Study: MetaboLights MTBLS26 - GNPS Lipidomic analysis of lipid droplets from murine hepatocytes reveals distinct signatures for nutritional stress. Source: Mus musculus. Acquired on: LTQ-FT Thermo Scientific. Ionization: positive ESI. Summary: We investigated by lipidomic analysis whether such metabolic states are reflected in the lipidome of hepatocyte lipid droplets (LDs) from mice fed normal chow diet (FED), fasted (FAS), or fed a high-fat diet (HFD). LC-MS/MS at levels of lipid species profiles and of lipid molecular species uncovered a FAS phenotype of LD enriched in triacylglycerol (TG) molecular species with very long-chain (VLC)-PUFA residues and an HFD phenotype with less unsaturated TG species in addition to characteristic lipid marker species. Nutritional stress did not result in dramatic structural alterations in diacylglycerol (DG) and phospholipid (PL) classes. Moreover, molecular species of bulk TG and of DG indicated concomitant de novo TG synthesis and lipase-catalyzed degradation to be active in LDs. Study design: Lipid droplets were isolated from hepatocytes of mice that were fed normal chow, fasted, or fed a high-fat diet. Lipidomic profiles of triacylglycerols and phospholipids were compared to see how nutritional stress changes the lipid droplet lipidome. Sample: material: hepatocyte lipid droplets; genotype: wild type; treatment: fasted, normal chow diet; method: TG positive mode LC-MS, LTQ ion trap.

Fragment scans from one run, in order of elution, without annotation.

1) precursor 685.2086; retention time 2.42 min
{"peaks": [[266.8631, 40], [267.9640, 44], [282.1862, 34], [301.9912, 27], [341.0514, 163], [342.0150, 257], [355.0541, 153], [356.0034, 124], [356.7234, 27], [383.4409, 32], [411.2908, 218], [428.9793, 503], [429.9663, 999], [439.3718, 129], [445.8101, 55], [456.9208, 28], [503.8085, 28], [523.4634, 121], [551.5381, 66], [616.8531, 35], [638.7336, 45]]}

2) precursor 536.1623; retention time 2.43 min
{"peaks": [[281.0073, 482], [299.0261, 27], [502.8559, 358], [518.7827, 999]]}

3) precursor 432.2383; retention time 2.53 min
{"peaks": [[175.9576, 55], [181.1438, 66], [218.8620, 177], [236.2377, 52], [255.0000, 30], [257.1375, 61], [261.0386, 50], [278.9995, 97], [294.0431, 52], [300.9539, 56], [316.0431, 65], [342.0943, 78], [342.8574, 173], [344.0154, 646], [364.0063, 175], [369.1275, 53], [371.8624, 88], [374.0849, 112], [385.8213, 267], [386.3636, 23], [387.1960, 782], [390.9600, 81], [397.3801, 405], [404.4045, 55], [415.1831, 999]]}

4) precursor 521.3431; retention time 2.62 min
{"peaks": [[184.0283, 608], [185.1552, 150], [452.8331, 27], [503.2704, 999], [504.9783, 25]]}

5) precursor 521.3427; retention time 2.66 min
{"peaks": [[184.0928, 534], [185.1219, 164], [503.2937, 999], [505.0164, 30]]}

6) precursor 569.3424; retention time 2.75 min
{"peaks": [[184.0947, 505], [185.1681, 111], [550.2076, 56], [551.2633, 999]]}

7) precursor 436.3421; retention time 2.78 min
{"peaks": [[222.8968, 55], [303.0869, 110], [391.0224, 999]]}

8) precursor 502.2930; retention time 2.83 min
{"peaks": [[269.1693, 20], [361.1932, 999], [441.1212, 26], [459.3755, 22], [467.3741, 136], [484.1491, 320]]}

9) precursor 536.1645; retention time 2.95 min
{"peaks": [[221.0329, 29], [280.9910, 470], [298.7788, 31], [502.8672, 332], [518.7842, 999]]}

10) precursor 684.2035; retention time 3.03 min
{"peaks": [[221.0937, 27], [266.8882, 57], [325.0705, 27], [341.0347, 346], [354.9460, 161], [410.4737, 22], [429.0338, 999], [502.8352, 25], [666.6893, 29]]}

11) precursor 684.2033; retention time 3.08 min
{"peaks": [[221.0702, 20], [267.1234, 45], [295.1911, 27], [340.9561, 323], [354.9627, 167], [410.3604, 36], [428.9262, 999], [445.1299, 22]]}

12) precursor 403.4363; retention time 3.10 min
{"peaks": [[159.0909, 28], [175.1302, 46], [218.9483, 44], [247.1324, 61], [248.9441, 47], [253.0056, 121], [266.9091, 22], [276.8642, 44], [283.3530, 63], [284.3217, 43], [287.0175, 276], [318.8449, 53], [328.9727, 215], [333.2338, 59], [334.8976, 999], [342.9972, 88], [345.1757, 60], [356.9435, 129], [358.0534, 54], [358.9636, 45], [360.8635, 52], [368.1926, 140], [384.8132, 71]]}

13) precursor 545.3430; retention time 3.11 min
{"peaks": [[184.0591, 679], [185.1742, 127], [476.8837, 22], [486.2378, 24], [526.2247, 71], [527.3022, 999]]}

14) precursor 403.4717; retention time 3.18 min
{"peaks": [[189.9645, 148], [217.0457, 67], [229.1818, 24], [235.1565, 148], [236.0982, 81], [252.0455, 34], [258.2251, 66], [258.8608, 68], [260.2727, 23], [266.9939, 83], [271.0440, 34], [277.0028, 186], [283.2249, 54], [295.2332, 50], [297.1308, 44], [320.7288, 107], [328.9813, 175], [334.9367, 999], [343.0432, 177], [345.1856, 156], [356.9471, 60], [358.9585, 42], [361.1355, 40], [362.2349, 43], [367.0038, 85], [368.0466, 37], [374.8608, 52], [385.1368, 191], [386.1643, 92]]}

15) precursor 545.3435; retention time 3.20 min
{"peaks": [[184.0626, 720], [185.0398, 102], [526.2878, 67], [527.2784, 999]]}

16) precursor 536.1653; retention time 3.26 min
{"peaks": [[281.0248, 517], [298.7395, 53], [502.8589, 383], [518.7554, 999]]}

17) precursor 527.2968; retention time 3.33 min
{"peaks": [[312.3133, 22], [385.2329, 118], [386.1799, 999], [458.7919, 53], [466.1576, 59], [492.5172, 69], [509.1403, 626], [509.9152, 20]]}

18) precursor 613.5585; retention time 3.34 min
{"peaks": [[223.1317, 58], [266.9537, 34], [267.9610, 180], [280.9531, 32], [282.2241, 31], [283.0955, 120], [314.2810, 109], [340.0066, 61], [341.1356, 28], [355.0859, 266], [356.0146, 694], [356.9159, 856], [358.1183, 999], [370.8412, 104], [374.0390, 58], [466.3802, 103], [475.6819, 44], [476.8703, 124], [486.7750, 45], [544.6856, 198], [545.9562, 49], [554.3183, 31], [554.8684, 44], [578.0342, 37], [578.6895, 117], [596.6882, 74], [604.7826, 42]]}

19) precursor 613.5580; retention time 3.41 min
{"peaks": [[221.1342, 53], [221.9008, 79], [266.0410, 39], [268.0776, 118], [269.2288, 41], [281.2260, 44], [282.1043, 104], [283.1926, 109], [284.1359, 35], [313.3236, 37], [314.3598, 106], [340.1503, 101], [354.9692, 741], [356.0470, 899], [357.1176, 999], [358.0256, 974], [373.1368, 85], [374.1016, 92], [384.9558, 36], [416.0428, 41], [426.4949, 41], [476.7323, 114], [529.0000, 25], [530.6706, 101], [552.9949, 104], [578.6076, 234], [595.7142, 297], [596.6822, 33]]}

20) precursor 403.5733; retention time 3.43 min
{"peaks": [[187.1412, 45], [187.9972, 101], [191.0540, 64], [241.2344, 67], [258.8182, 22], [270.8618, 50], [275.3250, 40], [283.0512, 50], [284.2123, 340], [287.0000, 21], [328.9051, 45], [334.8365, 999], [343.1308, 42], [345.0909, 23], [357.3117, 59], [358.0448, 43], [359.1418, 99], [383.8592, 44], [385.0912, 116], [386.2762, 195]]}

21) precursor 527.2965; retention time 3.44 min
{"peaks": [[312.1255, 47], [385.2617, 127], [386.1953, 824], [458.7675, 68], [466.2129, 27], [468.8457, 24], [491.2257, 28], [492.5698, 101], [509.1144, 999], [510.3727, 25]]}

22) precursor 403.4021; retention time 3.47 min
{"peaks": [[189.9946, 98], [227.0497, 45], [250.9507, 55], [266.9274, 93], [277.0529, 187], [284.2952, 330], [318.9616, 55], [325.3118, 58], [328.7214, 59], [334.7894, 999], [343.0020, 58], [356.8290, 274], [357.3540, 95], [367.8182, 23], [384.9910, 190], [386.3279, 67]]}

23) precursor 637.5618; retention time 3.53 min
{"peaks": [[312.3636, 59], [337.1357, 112], [338.0481, 129], [339.2633, 287], [456.1845, 204], [459.9558, 115], [465.4546, 50], [500.5003, 130], [501.0759, 328], [521.0535, 129], [568.4998, 182], [576.8300, 292], [583.7336, 267], [591.7273, 62], [602.5140, 999], [620.0000, 64], [620.5065, 434]]}

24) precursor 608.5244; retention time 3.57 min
{"peaks": [[184.1137, 168], [221.0909, 25], [296.1394, 58], [311.2246, 186], [337.2887, 255], [372.1818, 25], [413.9485, 60], [441.4192, 77], [451.4109, 70], [462.8566, 70], [471.7843, 136], [472.4546, 28], [485.0385, 72], [505.0975, 116], [539.7753, 53], [541.1273, 67], [547.2563, 143], [548.8622, 48], [550.5833, 58], [551.1818, 23], [564.1307, 63], [573.2380, 230], [590.8971, 999], [591.5081, 747]]}

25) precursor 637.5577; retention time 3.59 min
{"peaks": [[337.2195, 237], [340.3254, 159], [341.2263, 83], [346.1818, 42], [369.7273, 36], [393.1381, 107], [485.2727, 45], [500.7727, 75], [508.4893, 180], [518.4056, 89], [568.8301, 502], [576.8182, 45], [590.9178, 115], [602.4302, 999], [619.1456, 105], [620.4304, 384]]}

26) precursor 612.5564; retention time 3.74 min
{"peaks": [[221.1220, 49], [222.1766, 33], [223.2140, 48], [267.0827, 75], [269.0478, 49], [281.1142, 99], [283.1112, 87], [313.1999, 98], [339.2738, 53], [341.2621, 79], [354.9769, 598], [355.9956, 423], [357.0296, 999], [370.9814, 63], [372.8729, 71], [451.3243, 40], [543.5667, 33], [544.6508, 50], [549.4894, 27], [577.6141, 57], [578.7696, 69], [594.8940, 93]]}

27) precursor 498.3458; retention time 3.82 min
{"peaks": [[184.0843, 169], [185.0144, 103], [186.1248, 72], [437.1707, 160], [463.0136, 87], [478.3785, 45], [480.2614, 999], [481.1426, 102]]}

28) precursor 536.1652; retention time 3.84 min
{"peaks": [[280.9887, 570], [502.9319, 310], [518.7649, 999], [519.3109, 71]]}

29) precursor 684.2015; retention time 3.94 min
{"peaks": [[221.2113, 30], [267.0335, 22], [281.0485, 27], [341.0721, 268], [355.0695, 152], [383.2066, 33], [428.9534, 999], [438.3713, 22], [444.8145, 21], [666.4333, 31]]}

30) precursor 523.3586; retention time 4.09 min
{"peaks": [[184.1420, 419], [185.0286, 108], [505.3219, 999]]}

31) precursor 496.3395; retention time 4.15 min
{"peaks": [[184.1351, 378], [291.0484, 22], [427.9096, 27], [449.8974, 25], [451.3675, 20], [460.6790, 102], [478.2708, 999], [479.4432, 26]]}

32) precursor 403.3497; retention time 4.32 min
{"peaks": [[165.1276, 156], [192.9579, 38], [195.1444, 47], [208.9579, 225], [217.0057, 74], [227.2214, 59], [266.8535, 144], [273.0267, 143], [275.0445, 86], [277.1670, 106], [281.1308, 49], [283.2805, 233], [284.3060, 884], [318.0495, 36], [328.9150, 515], [334.9283, 999], [338.8686, 44], [342.8643, 36], [345.0883, 131], [356.9167, 247], [367.0464, 62], [375.0062, 91], [385.3374, 263], [399.2366, 37]]}

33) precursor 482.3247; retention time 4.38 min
{"peaks": [[341.2517, 852], [413.9144, 43], [414.8349, 21], [421.1039, 25], [464.1181, 999], [465.2890, 311]]}

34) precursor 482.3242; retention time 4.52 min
{"peaks": [[341.2532, 837], [421.3023, 33], [464.1236, 999], [465.1749, 278]]}

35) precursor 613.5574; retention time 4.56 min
{"peaks": [[221.1764, 60], [267.0724, 104], [269.0471, 45], [270.0455, 91], [282.1284, 33], [283.0866, 69], [300.9589, 43], [313.2697, 61], [314.1865, 64], [339.1410, 37], [340.3477, 77], [341.0514, 40], [342.0937, 59], [355.0839, 569], [356.1310, 819], [357.0625, 823], [357.9597, 999], [374.0539, 36], [398.7676, 31], [424.3649, 76], [466.3568, 60], [487.5873, 53], [544.6559, 160], [567.0489, 179], [578.3748, 120], [595.8273, 302]]}

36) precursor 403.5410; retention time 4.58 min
{"peaks": [[175.0006, 37], [199.0493, 37], [208.9519, 20], [258.0456, 33], [258.9047, 36], [266.8977, 44], [275.0397, 29], [276.8856, 97], [283.2623, 230], [284.2974, 999], [293.2511, 64], [311.2720, 34], [317.8583, 27], [319.0441, 68], [328.9236, 55], [334.9200, 490], [335.9814, 86], [345.2172, 64], [345.7874, 23], [346.3696, 26], [357.1627, 75], [367.1303, 23], [385.1497, 91], [386.3257, 27], [394.4051, 20]]}

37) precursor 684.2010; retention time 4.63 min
{"peaks": [[221.1818, 33], [267.0032, 28], [340.9874, 283], [355.1015, 191], [383.2425, 46], [428.9111, 999], [615.6786, 34], [666.9116, 24]]}

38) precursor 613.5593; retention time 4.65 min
{"peaks": [[165.0909, 21], [220.9616, 37], [222.1842, 79], [267.9947, 86], [270.1323, 66], [282.1278, 123], [283.1375, 51], [313.1753, 71], [314.2402, 183], [339.2026, 165], [340.2727, 22], [341.1516, 37], [342.3646, 123], [355.1763, 304], [355.9722, 999], [357.1623, 753], [358.1399, 803], [399.7685, 45], [418.0348, 49], [452.4938, 48], [465.4003, 44], [468.4971, 67], [476.8709, 79], [477.3955, 45], [481.8526, 42], [493.3168, 48], [494.5015, 54], [511.1384, 37], [523.2354, 61], [544.5789, 113], [545.2319, 159], [553.0401, 46], [594.9941, 112], [596.1268, 102]]}

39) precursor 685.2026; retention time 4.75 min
{"peaks": [[267.0918, 23], [340.9308, 224], [342.0897, 125], [355.1437, 71], [356.0840, 91], [402.1473, 21], [411.2271, 103], [428.9463, 482], [430.0516, 999], [439.3132, 33], [467.4907, 52], [513.4592, 25], [548.6019, 32], [551.4434, 46], [616.8053, 40], [638.9455, 32], [667.9120, 20]]}

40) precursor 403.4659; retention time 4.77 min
{"peaks": [[134.1398, 28], [175.1684, 232], [189.9498, 41], [208.7783, 31], [215.0000, 21], [216.8240, 57], [227.2729, 75], [228.1458, 32], [257.9517, 57], [266.9578, 37], [276.9612, 81], [311.2272, 179], [318.0540, 32], [319.0405, 71], [328.8246, 123], [334.8788, 999], [335.9634, 34], [345.2358, 170], [347.0527, 41], [356.9984, 116], [359.4193, 35], [368.1616, 74], [385.4451, 216], [386.3669, 61]]}
